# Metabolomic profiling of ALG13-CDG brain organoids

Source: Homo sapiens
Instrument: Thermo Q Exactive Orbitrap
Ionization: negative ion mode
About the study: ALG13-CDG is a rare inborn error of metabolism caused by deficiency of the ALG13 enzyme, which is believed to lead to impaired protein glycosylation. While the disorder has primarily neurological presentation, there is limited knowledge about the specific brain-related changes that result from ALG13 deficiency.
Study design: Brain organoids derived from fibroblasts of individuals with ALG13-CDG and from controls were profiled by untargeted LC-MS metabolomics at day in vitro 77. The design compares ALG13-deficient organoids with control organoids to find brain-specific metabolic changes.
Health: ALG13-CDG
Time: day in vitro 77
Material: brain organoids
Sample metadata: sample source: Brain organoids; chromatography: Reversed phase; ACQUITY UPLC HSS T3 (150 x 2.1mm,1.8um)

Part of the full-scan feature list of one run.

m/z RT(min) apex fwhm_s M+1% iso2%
96.960 28.66 1.1e7 4 - -
660.455 28.66 1.0e7 5 33 6
347.150 28.66 4.5e6 11 17 -
692.444 28.66 9.0e5 5 48 -
575.410 28.66 6.6e5 4 - -
548.363 28.66 6.3e5 10 - -
670.435 28.66 6.0e5 10 - -
266.141 28.66 5.7e5 10 - -
266.411 28.66 5.6e5 9 - -
604.392 28.66 5.5e5 5 - -
263.893 28.66 5.4e5 6 - -
266.143 28.67 1.7e6 6 - -
79.956 28.67 1.5e6 7 - -
629.421 28.67 1.2e6 10 - -
464.302 28.67 9.4e5 13 39 -
787.589 28.67 7.3e5 5 56 -
264.562 28.67 7.1e5 5 - -
265.737 28.68 7.5e5 7 - -
96.960 28.69 7.0e6 9 - -
401.302 28.69 7.0e5 15 - -
264.563 28.69 6.9e5 5 - -
683.467 28.69 6.6e5 11 45 -
268.155 28.70 1.5e6 11 - -
79.957 28.71 3.2e6 3 - -
265.142 28.73 1.1e7 5 - -
619.437 28.73 9.8e5 8 39 -
621.452 28.74 7.3e5 11 - -
266.161 28.74 5.6e5 10 - -
263.895 28.74 5.6e5 10 - -
476.306 28.74 5.5e5 9 - -
742.540 28.75 6.6e5 10 43 -
604.426 28.76 5.7e5 10 - -
597.423 28.77 1.6e6 13 35 -
309.153 28.77 5.6e5 14 - -
502.334 28.78 1.1e6 14 32 42
299.234 28.79 1.8e6 14 - -
298.156 28.80 3.9e6 3 8 -
415.318 28.82 1.5e6 15 25 -
262.181 28.82 1.0e6 13 21 -
295.239 28.82 7.9e5 13 - -
320.223 28.82 7.4e5 24 - -
302.233 28.82 6.1e5 19 - -
234.186 28.83 1.9e6 13 - -
352.249 28.83 1.9e6 17 - -
355.259 28.83 9.9e5 21 - -
116.929 28.84 6.3e6 103 - -
399.286 28.84 4.2e6 12 21 -
379.260 28.84 6.4e5 25 - -
346.259 28.84 1.5e6 13 19 16
480.345 28.84 9.8e5 12 29 -
384.275 28.84 8.5e5 28 - -
384.286 28.86 6.5e5 17 - -
208.134 28.87 1.9e6 17 - -
419.291 28.87 1.1e6 19 - -
269.212 28.87 6.7e5 15 - -
343.259 28.88 1.5e6 22 18 -
444.308 28.88 1.5e6 18 - -
356.244 28.88 5.6e5 16 - -
299.148 28.89 1.2e6 12 - -
254.249 28.89 5.5e5 10 - -
130.944 28.90 1.5e7 2 - -
357.275 28.90 3.1e6 11 23 -
396.276 28.90 1.2e6 37 26 -
296.223 28.90 1.2e6 13 - -
266.176 28.90 6.8e5 74 - -
336.302 28.90 5.5e5 16 - -
311.222 28.91 1.6e6 10 20 -
339.265 28.93 1.2e6 12 23 -
212.166 28.95 2.0e6 24 14 -
401.338 28.95 1.8e6 14 - -
197.155 28.95 1.3e6 25 - -
423.323 28.96 8.9e5 27 28 -
280.192 28.97 2.5e6 48 17 -
340.212 28.97 1.5e6 14 19 -
340.249 28.97 8.5e5 29 - -
400.307 28.97 6.9e5 13 - -
226.145 28.98 1.8e7 167 - -
130.944 28.98 1.4e7 5 - -
264.197 28.98 1.6e6 17 - -
385.270 28.98 5.8e5 42 - -
206.155 28.99 8.2e5 22 - -
130.944 29.02 1.4e7 3 - -
267.216 29.02 1.4e6 16 - -
343.296 29.02 7.3e5 12 - -
332.223 29.02 6.3e5 25 - -
466.366 29.03 6.5e5 11 - -
298.202 29.05 9.2e5 25 - -
266.212 29.06 8.8e6 16 - -
437.339 29.06 3.1e6 12 26 -
130.944 29.07 1.6e7 3 - -
399.323 29.07 3.8e6 18 24 -
265.228 29.08 1.5e6 16 16 -
263.165 29.08 7.1e5 12 - -
309.174 29.09 4.2e6 10 15 -
359.254 29.09 1.6e6 14 21 -
339.301 29.09 8.7e5 17 - -
362.269 29.10 6.1e5 22 - -
295.228 29.10 1.8e6 12 - -
308.148 29.10 5.9e5 67 - -
427.318 29.11 6.8e5 36 27 -
441.297 29.12 1.5e6 14 27 -
493.329 29.12 7.3e5 13 - -
433.307 29.13 2.7e6 10 25 -
465.334 29.13 2.6e6 12 30 -
169.018 29.15 1.2e6 169 - -
434.303 29.15 6.8e5 14 - -
425.302 29.16 1.4e7 12 24 3
279.163 29.16 2.3e6 10 13 -
453.297 29.16 8.2e5 12 27 -
401.258 29.18 1.7e6 13 19 28
592.434 29.18 6.2e5 11 35 -
271.228 29.19 3.9e6 9 18 -
477.334 29.19 1.4e6 23 27 -
323.234 29.19 1.4e6 11 18 -
338.270 29.19 7.4e5 22 - -
277.184 29.20 6.5e5 17 - -
336.254 29.21 1.3e6 38 23 -
393.348 29.22 3.1e6 22 25 -
399.286 29.22 2.5e6 14 22 9
435.287 29.22 1.0e6 25 25 -
307.275 29.22 5.6e5 14 - -
409.344 29.23 1.2e6 12 27 -
312.172 29.24 6.4e6 3 - -
89.025 29.24 5.5e6 2 - -
75.009 29.24 4.0e6 2 - -
117.020 29.24 1.3e6 2 - -
258.207 29.24 8.4e5 10 - -
185.155 29.25 1.9e6 12 13 -
479.386 29.25 6.2e5 29 - -
268.228 29.26 4.9e6 13 16 -
284.223 29.26 2.8e6 21 - -
424.343 29.26 8.8e5 18 - -
330.228 29.27 1.0e6 18 21 -
130.944 29.28 1.6e7 12 - -
275.169 29.28 8.3e5 10 - -
353.200 29.29 2.5e6 9 18 -
325.286 29.29 1.6e6 12 19 -
427.282 29.30 4.7e6 13 22 -
385.307 29.30 3.4e6 12 22 -
367.260 29.30 2.9e6 14 25 -
252.160 29.30 2.3e6 11 13 -
403.237 29.30 5.6e5 10 - -
87.045 29.31 1.8e7 2 - -
447.323 29.31 2.3e6 12 29 -
130.944 29.33 1.7e7 7 - -
380.328 29.34 1.1e6 14 25 -
393.312 29.34 5.9e5 17 - -
321.210 29.35 1.4e6 9 16 -
365.281 29.35 6.0e6 15 23 -
412.270 29.35 2.4e6 12 21 -
320.307 29.35 2.0e6 13 - -
347.270 29.35 9.4e5 12 - -
100.934 29.36 6.7e6 107 - -
116.921 29.36 3.5e6 109 - -
415.318 29.36 1.6e6 14 22 -
309.254 29.36 5.5e5 12 - -
293.187 29.37 6.0e5 12 - -
368.244 29.38 6.6e5 14 - -
371.291 29.39 1.5e7 10 21 2
397.226 29.39 1.1e6 9 - -
180.176 29.39 6.1e5 10 - -
334.238 29.40 2.9e6 11 20 -
386.291 29.41 4.1e6 12 22 -
441.334 29.42 8.1e5 13 24 -
464.302 29.43 1.1e6 12 28 -
414.334 29.43 6.9e5 14 - -
369.275 29.44 4.6e6 12 21 -
429.297 29.45 1.1e6 16 - -
348.254 29.47 5.8e5 18 - -
383.291 29.48 6.0e5 87 - -
361.270 29.48 5.5e5 14 - -
357.275 29.49 5.6e6 11 20 -
313.238 29.50 9.4e5 11 23 -
382.259 29.50 8.6e5 12 25 -
421.227 29.52 7.3e5 9 - -
353.280 29.53 2.4e6 15 22 -
536.408 29.53 8.7e5 25 33 -
337.286 29.54 1.8e6 12 20 -
341.127 29.57 2.5e6 14 11 10
397.307 29.57 1.4e6 14 - -
377.317 29.57 5.5e5 12 - -
449.302 29.58 2.1e6 12 30 -
366.265 29.58 1.6e6 13 23 -
451.354 29.58 9.9e5 14 26 -
529.303 29.59 3.0e6 9 30 -
250.145 29.59 1.9e6 12 13 -
415.354 29.59 1.1e6 18 30 -
130.944 29.60 1.3e7 4 - -
293.179 29.61 6.7e6 9 16 4
359.254 29.61 1.1e6 12 - -
430.365 29.61 6.9e6 12 23 3
370.343 29.62 1.5e6 11 22 -
270.207 29.63 1.0e6 13 18 -
262.181 29.63 7.8e5 14 - -
336.218 29.63 6.3e5 12 - -
295.202 29.64 8.4e5 17 - -
466.366 29.64 6.7e5 12 26 -
507.274 29.64 6.2e5 10 - -
321.219 29.65 1.6e6 9 16 -
130.944 29.66 1.3e7 5 - -
199.170 29.67 3.5e6 10 12 -
297.243 29.67 2.8e6 14 19 -
421.307 29.68 1.3e6 16 24 -
324.254 29.68 1.1e6 14 23 -
327.180 29.70 1.2e6 12 - -
430.329 29.70 1.2e6 32 - -
362.254 29.72 3.6e6 14 21 -
439.318 29.73 1.3e6 20 - -
165.041 29.73 6.6e5 10 - -
205.160 29.74 2.1e6 12 15 -
578.491 29.74 6.5e5 39 - -
269.187 29.75 5.7e5 10 - -
130.944 29.77 1.4e7 5 - -
346.249 29.77 1.7e6 12 19 -
379.296 29.77 1.1e6 14 25 -
428.313 29.78 1.2e6 12 22 -
414.286 29.78 8.8e5 16 - -
192.139 29.80 1.0e6 12 - -
320.259 29.80 6.7e5 11 - -
319.227 29.80 6.4e5 21 - -
380.280 29.81 6.9e6 10 23 -
354.264 29.81 8.1e5 28 - -
542.455 29.81 7.1e5 43 - -
356.235 29.81 5.6e5 10 - -
413.302 29.82 1.8e7 10 23 3
130.944 29.82 1.3e7 6 - -
139.077 29.82 3.0e6 11 8 -
399.286 29.82 1.2e6 14 - -
272.223 29.83 3.4e6 10 16 -
389.257 29.83 2.1e6 10 18 35
422.339 29.83 6.0e5 13 - -
296.223 29.84 2.4e6 12 - -
330.228 29.86 9.0e5 14 - -
465.334 29.86 1.2e6 22 31 -
340.249 29.86 9.8e5 12 21 -
320.199 29.86 6.0e5 11 - -
332.223 29.86 5.6e5 25 - -
284.223 29.87 5.2e6 12 17 -
400.307 29.88 4.7e6 11 24 -
653.302 29.88 7.7e5 9 40 -
247.170 29.88 7.3e5 9 - -
87.045 29.89 1.8e7 3 - -
407.291 29.89 1.1e6 12 27 -
429.334 29.90 2.0e6 11 23 -
347.270 29.90 8.5e5 12 19 -
227.213 29.90 7.4e5 14 - -
213.197 29.90 6.1e5 13 - -
453.334 29.91 2.1e6 12 28 -
130.944 29.92 1.2e7 4 - -
129.056 29.92 2.6e6 17 - -
424.343 29.92 1.7e6 16 28 -
297.254 29.93 1.3e6 12 16 -
433.307 29.94 2.6e6 11 27 -
441.297 29.94 1.1e6 11 24 -
337.205 29.94 6.3e5 9 - -
421.380 29.95 2.9e6 15 25 -
397.307 29.97 2.6e6 13 22 -
401.131 29.97 1.7e6 50 - -
371.291 29.98 2.6e6 10 21 -
335.270 29.98 1.4e6 17 - -
424.307 29.98 1.0e6 16 22 -
362.269 29.98 6.5e5 24 - -
337.286 29.99 1.3e6 15 - -
550.460 30.03 1.2e6 10 32 -
485.360 30.05 1.5e6 12 21 -
339.199 30.06 1.3e7 12 20 2
483.344 30.06 1.3e6 22 29 -
462.152 30.06 6.9e5 42 - -
531.318 30.06 6.7e5 10 33 -
505.302 30.08 2.3e6 10 29 -
413.338 30.08 1.3e6 14 31 -
380.280 30.09 1.3e7 10 24 3
461.152 30.09 3.8e6 55 - -
356.235 30.09 8.2e5 8 40 30
341.195 30.09 6.2e5 10 - -
376.270 30.10 3.2e6 13 40 -
509.289 30.10 1.4e6 10 23 -
467.350 30.10 1.3e6 17 32 -
366.265 30.10 6.8e5 13 - -
130.944 30.11 1.2e7 8 - -
368.280 30.11 1.4e6 13 22 -
320.259 30.11 1.0e6 9 23 -
437.108 30.11 5.6e5 28 - -
353.317 30.11 5.5e5 13 - -
463.149 30.12 5.5e5 41 - -
271.228 30.12 2.8e6 14 16 14
158.119 30.13 8.9e6 83 - -
272.223 30.13 2.5e6 10 15 -
212.166 30.13 2.0e6 15 12 -
653.302 30.13 8.3e5 9 39 -
484.376 30.13 6.5e5 11 - -
299.234 30.14 4.2e6 10 18 -
144.103 30.14 5.7e5 104 - -
369.275 30.15 3.0e6 12 21 -
342.264 30.15 1.0e6 10 23 -
429.297 30.17 2.0e6 12 23 -
455.328 30.17 7.9e5 11 38 -
186.114 30.17 6.1e5 14 - -
225.186 30.18 6.7e5 17 - -
405.287 30.20 1.2e6 8 24 -
283.239 30.21 4.0e6 13 18 -
142.124 30.21 3.7e6 12 8 -
197.155 30.21 1.8e6 11 13 -
376.262 30.21 1.3e6 11 - -
405.312 30.21 7.2e5 13 - -
365.281 30.22 1.7e6 13 26 -
481.329 30.22 1.0e6 16 29 -
386.291 30.23 9.0e5 12 25 65
393.312 30.25 2.1e6 13 29 -
493.329 30.25 9.3e5 10 29 -
441.370 30.25 8.0e5 14 - -
130.944 30.26 1.2e7 7 - -
411.286 30.27 8.3e5 13 25 -
442.292 30.27 6.2e5 10 - -
384.254 30.27 5.7e5 12 - -
319.227 30.28 1.5e6 10 23 -
299.259 30.28 1.4e6 15 - -
438.359 30.29 6.6e6 14 27 -
284.223 30.30 5.1e6 11 15 -
345.194 30.30 5.7e5 10 - -
431.313 30.31 1.5e6 11 20 -
213.186 30.31 9.2e5 23 - -
371.291 30.32 1.2e6 13 20 -
406.296 30.32 6.5e5 14 - -
487.355 30.32 5.8e5 27 - -
87.045 30.33 1.8e7 3 - -
351.253 30.33 1.1e6 8 21 -
428.350 30.34 4.4e6 11 23 5
130.944 30.35 1.1e7 5 - -
114.093 30.35 2.3e6 17 - -
196.171 30.35 2.3e6 15 - -
368.328 30.37 2.0e6 12 21 -
391.274 30.37 1.5e6 23 20 -
468.381 30.37 7.4e5 10 29 -
408.359 30.38 6.8e5 10 - -
481.402 30.38 6.0e5 18 31 -
130.944 30.39 1.1e7 30 - -
354.264 30.39 4.6e6 10 21 -
417.333 30.41 1.3e6 15 27 -
416.302 30.42 2.1e6 19 23 -
397.307 30.42 1.3e6 23 26 -
415.354 30.43 1.4e6 27 33 -
89.025 30.45 5.0e6 2 - -
75.009 30.45 4.0e6 2 - -
401.302 30.45 1.5e6 54 24 13
117.019 30.45 1.1e6 2 - -
98.025 30.45 7.3e5 2 - -
415.318 30.46 1.3e7 23 23 -
304.228 30.46 1.2e6 17 23 -
158.119 30.47 1.4e7 32 9 -
227.213 30.47 7.6e6 13 13 -
427.318 30.47 5.5e6 13 25 -
139.077 30.47 1.2e6 15 - -
403.273 30.48 1.2e6 13 21 33
486.392 30.51 7.1e5 36 - -
413.375 30.52 5.0e6 11 25 3
248.202 30.52 2.6e6 10 17 -
496.412 30.52 2.6e6 15 29 -
240.233 30.52 8.9e5 10 - -
434.303 30.52 6.3e5 17 27 -
471.381 30.52 6.2e5 35 - -
745.649 30.53 5.5e5 12 42 -
335.270 30.54 1.3e6 12 19 -
272.223 30.54 1.1e6 11 17 -
251.202 30.55 3.0e6 10 17 -
463.318 30.56 3.8e6 12 26 5
403.296 30.56 2.0e6 12 25 -
501.355 30.59 9.7e5 15 25 -
421.307 30.62 2.5e6 12 26 -
426.370 30.63 6.0e5 39 - -
526.460 30.64 1.3e6 18 35 -
438.359 30.66 1.7e7 13 29 4
115.921 30.66 1.7e7 13 - -
378.337 30.66 4.9e6 13 26 -
172.098 30.66 3.1e6 12 8 -
414.314 30.66 8.0e5 13 - -
424.343 30.66 7.0e5 16 - -
213.186 30.67 5.6e5 12 - -
212.166 30.68 2.1e6 22 13 -
369.275 30.69 1.6e6 12 - -
338.270 30.70 1.1e6 11 - -
599.321 30.70 9.0e5 10 30 -
427.391 30.72 1.5e7 12 27 3
499.339 30.72 8.8e5 12 28 -
759.664 30.73 9.9e5 13 52 -
489.278 30.75 7.1e5 9 35 -
115.921 30.76 1.8e7 10 - -
403.318 30.76 9.2e5 24 21 -
483.381 30.77 3.5e6 14 29 -
401.338 30.77 2.0e6 14 23 -
423.359 30.78 9.9e5 15 28 -
530.371 30.79 1.5e6 12 31 -
473.283 30.80 7.6e6 9 29 4
254.249 30.80 1.9e6 12 15 -
468.381 30.80 8.8e5 10 32 -
322.275 30.83 5.8e5 12 28 -
413.375 30.84 4.8e6 10 24 3
382.296 30.84 4.3e6 11 24 -
638.275 30.84 6.1e5 13 30 -
698.296 30.85 1.8e6 13 41 -
